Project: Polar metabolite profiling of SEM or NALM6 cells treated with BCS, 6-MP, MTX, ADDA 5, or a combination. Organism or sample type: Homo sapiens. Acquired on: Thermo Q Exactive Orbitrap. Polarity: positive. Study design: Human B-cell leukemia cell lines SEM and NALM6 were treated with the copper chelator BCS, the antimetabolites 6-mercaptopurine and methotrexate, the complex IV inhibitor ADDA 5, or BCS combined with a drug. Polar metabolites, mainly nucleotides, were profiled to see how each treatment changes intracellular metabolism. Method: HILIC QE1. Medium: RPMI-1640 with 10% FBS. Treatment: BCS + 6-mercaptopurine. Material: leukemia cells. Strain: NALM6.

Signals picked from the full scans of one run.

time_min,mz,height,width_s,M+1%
6.08,378.139,1.6e6,18,-
6.16,274.103,1.7e7,18,11
6.16,192.108,9.0e6,13,-
6.16,182.081,7.2e6,14,10
6.16,229.081,5.8e6,19,10
6.16,230.113,3.3e6,18,11
6.16,231.097,3.0e6,21,10
6.16,145.099,2.6e6,14,-
6.16,136.075,2.4e6,14,10
6.16,156.029,2.3e6,27,7
6.16,222.097,2.0e6,56,-
6.16,362.085,1.7e6,18,14
6.16,187.071,1.3e6,19,-
6.16,538.004,1.2e6,16,-
6.18,256.092,9.6e7,16,11
6.18,232.081,1.8e7,19,11
6.18,212.103,1.0e7,19,9
6.18,433.091,5.4e6,27,20
6.18,415.080,5.0e6,38,18
6.18,247.092,4.8e6,26,9
6.18,184.108,3.9e6,48,11
6.18,304.066,3.2e6,26,13
6.18,214.071,2.4e6,21,10
6.18,174.084,2.2e6,13,-
6.18,382.134,2.0e6,18,15
6.18,165.054,1.8e6,14,12
6.21,263.076,1.6e7,14,12
6.21,245.065,6.7e6,14,10
6.21,250.092,5.7e6,51,12
6.21,249.108,5.7e6,18,11
6.21,192.086,4.0e6,24,9
6.21,261.108,3.0e6,19,11
6.21,259.092,1.8e6,27,13
6.21,191.102,1.7e6,32,-
6.21,115.039,1.1e6,14,-
6.32,124.087,2.4e8,13,6
6.32,98.071,9.8e6,10,5
6.32,125.084,2.4e6,13,-
6.32,123.079,1.9e6,10,-
6.34,329.061,7.0e6,14,12
6.34,351.043,1.9e6,16,14
6.37,189.087,7.5e6,19,9
6.37,171.076,2.5e6,21,9
6.37,234.097,2.0e6,30,11
6.37,292.102,1.4e6,35,-
6.37,162.112,1.4e6,22,-
6.37,184.060,1.1e6,53,-
6.40,166.053,6.3e6,16,5
6.40,280.136,2.5e6,71,-
6.40,172.067,2.4e6,14,-
6.40,202.071,2.3e6,54,-
6.40,322.076,2.2e6,40,12
6.53,203.066,4.7e7,21,8
6.53,185.055,2.2e7,21,7
6.53,167.045,9.9e6,21,8
6.53,137.034,7.3e6,21,6
6.53,141.066,2.0e6,30,-
6.53,225.048,1.6e6,16,-
6.53,121.039,1.2e6,21,-
6.53,243.097,1.1e6,27,-
6.61,247.057,4.1e6,18,5
6.61,666.131,1.3e6,19,28
6.66,178.071,1.1e6,29,-
6.69,155.045,8.7e6,18,6
6.69,323.012,3.3e6,16,8
6.69,278.086,3.0e6,29,-
6.69,173.055,2.2e6,30,7
6.69,187.071,2.0e6,19,-
6.69,230.027,1.3e6,54,-
6.69,319.005,1.3e6,18,-
6.72,192.050,1.1e7,21,7
6.72,217.081,4.2e6,13,9
6.72,216.086,2.7e6,43,9
6.72,293.097,2.5e6,18,9
6.72,248.076,2.5e6,30,11
6.72,358.124,1.8e6,21,17
6.72,162.076,1.8e6,27,-
6.72,191.066,1.6e6,40,-
6.72,760.584,1.5e6,34,-
6.72,220.081,1.3e6,54,-
6.72,294.081,1.2e6,32,-
6.72,159.076,1.1e6,16,-
6.72,230.065,9.9e5,66,-
6.74,166.097,1.1e7,30,8
6.74,359.071,2.3e6,18,15
6.74,296.131,2.2e6,56,16
6.74,253.104,1.7e6,69,-
6.74,377.118,1.1e6,21,14
6.77,271.092,1.0e6,27,-
6.93,304.066,1.5e6,26,-
6.93,172.060,1.2e6,32,-
6.93,202.034,9.8e5,21,-
6.96,319.077,1.2e6,21,-
7.01,98.071,1.1e7,14,-
7.01,99.079,2.6e6,34,-
7.09,124.083,1.0e6,10,-
7.09,124.082,1.0e6,16,-
7.12,165.087,1.1e7,23,6
7.12,231.097,2.3e6,24,11
7.25,441.162,8.0e6,16,20
7.25,219.097,6.8e6,21,10
7.25,338.098,1.0e6,23,-
7.28,125.084,2.0e6,14,5
7.36,412.117,1.7e6,10,-
7.36,201.087,1.3e6,26,-
7.36,280.091,1.1e6,13,-
7.39,104.107,1.6e6,18,-
7.44,258.110,2.6e8,19,8
7.44,132.066,5.0e7,18,5
7.44,233.076,1.4e7,10,8
7.44,167.045,3.9e6,18,11
7.44,215.066,3.4e6,11,11
7.44,125.076,3.0e6,24,-
7.44,184.073,2.0e6,19,-
7.44,133.073,1.8e6,10,-
7.44,86.060,1.7e6,19,-
7.44,296.097,1.5e6,16,-
7.44,340.047,1.4e6,18,-
7.44,225.048,1.4e6,18,-
7.44,114.055,1.2e6,19,-
7.44,174.039,1.2e6,18,-
7.44,74.060,9.9e5,24,-
7.47,125.090,3.1e6,11,-
7.47,338.050,1.5e6,18,-
7.49,99.079,2.2e6,8,-
7.52,125.090,1.4e7,8,-
7.52,133.080,7.8e6,16,11
7.52,114.066,1.9e6,18,-
7.52,123.079,1.8e6,10,-
7.52,124.091,1.5e6,8,-
7.52,124.090,1.2e6,24,-
7.52,717.060,1.2e6,18,-
7.52,132.082,1.2e6,16,-
7.52,258.121,1.1e6,16,-
7.52,132.081,9.9e5,16,-
7.55,132.076,1.6e8,16,0
7.55,203.066,5.0e7,16,7
7.55,185.055,1.2e7,16,-
7.55,90.055,3.8e6,14,-
7.55,133.073,1.6e6,8,-
7.55,319.063,1.5e6,14,-
7.55,323.094,1.0e6,19,-
7.57,212.095,3.3e6,19,8
7.57,713.066,3.0e6,18,-
7.57,711.069,2.5e6,18,9
7.57,715.063,2.2e6,18,-
7.57,166.071,1.8e6,11,-
7.57,247.092,1.2e6,22,-
7.57,132.072,1.2e6,6,-
7.57,709.072,1.2e6,18,-
7.60,275.087,5.4e6,18,11
7.60,118.086,5.1e6,27,5
7.60,268.102,3.6e6,13,-
7.60,170.057,2.9e6,11,6
7.60,348.070,2.7e6,14,14
7.60,155.045,2.4e6,13,6
7.60,334.124,2.1e6,11,12
7.60,278.087,2.1e6,21,12
7.60,367.038,1.4e6,16,-
7.60,430.109,1.3e6,11,18
7.60,94.062,1.2e6,14,-
7.60,173.055,1.1e6,14,-
7.63,345.056,5.6e6,16,14
7.63,665.119,1.3e6,21,20
7.71,664.115,5.0e6,22,-
7.76,123.055,1.3e6,50,8
7.81,125.090,8.0e6,18,-
7.81,125.084,1.2e6,10,-
7.84,147.076,1.6e8,10,0
7.84,132.076,1.0e7,6,-
7.87,130.050,1.0e8,19,6
7.87,148.079,9.7e6,21,11
7.87,171.076,3.8e6,22,-
7.87,146.092,2.8e6,16,6
7.87,101.071,2.4e6,21,4
7.87,169.058,1.4e6,11,-
7.87,148.073,1.3e6,21,-
7.87,74.096,1.3e6,10,-
7.87,147.071,1.3e6,5,-
7.89,147.070,1.2e6,22,-
7.89,128.017,1.0e6,18,-
7.92,98.071,1.2e7,8,4
7.97,126.022,2.4e7,18,-
7.97,249.108,1.3e7,21,10
8.08,233.076,5.3e6,14,8
8.08,268.102,4.7e6,13,9
8.08,177.039,3.4e6,21,7
8.08,120.065,2.1e6,18,-
8.08,250.092,2.0e6,21,-
8.08,209.076,1.7e6,13,-
8.08,218.065,1.5e6,21,-
8.08,192.050,1.4e6,13,-
8.08,373.037,1.3e6,13,-
8.08,351.055,1.3e6,13,13
8.11,133.060,1.6e7,14,4
8.11,368.082,5.5e6,14,15
8.11,333.085,5.3e6,18,11
8.11,104.107,4.7e6,8,-
8.11,361.056,2.9e6,13,12
8.11,191.066,2.8e6,22,6
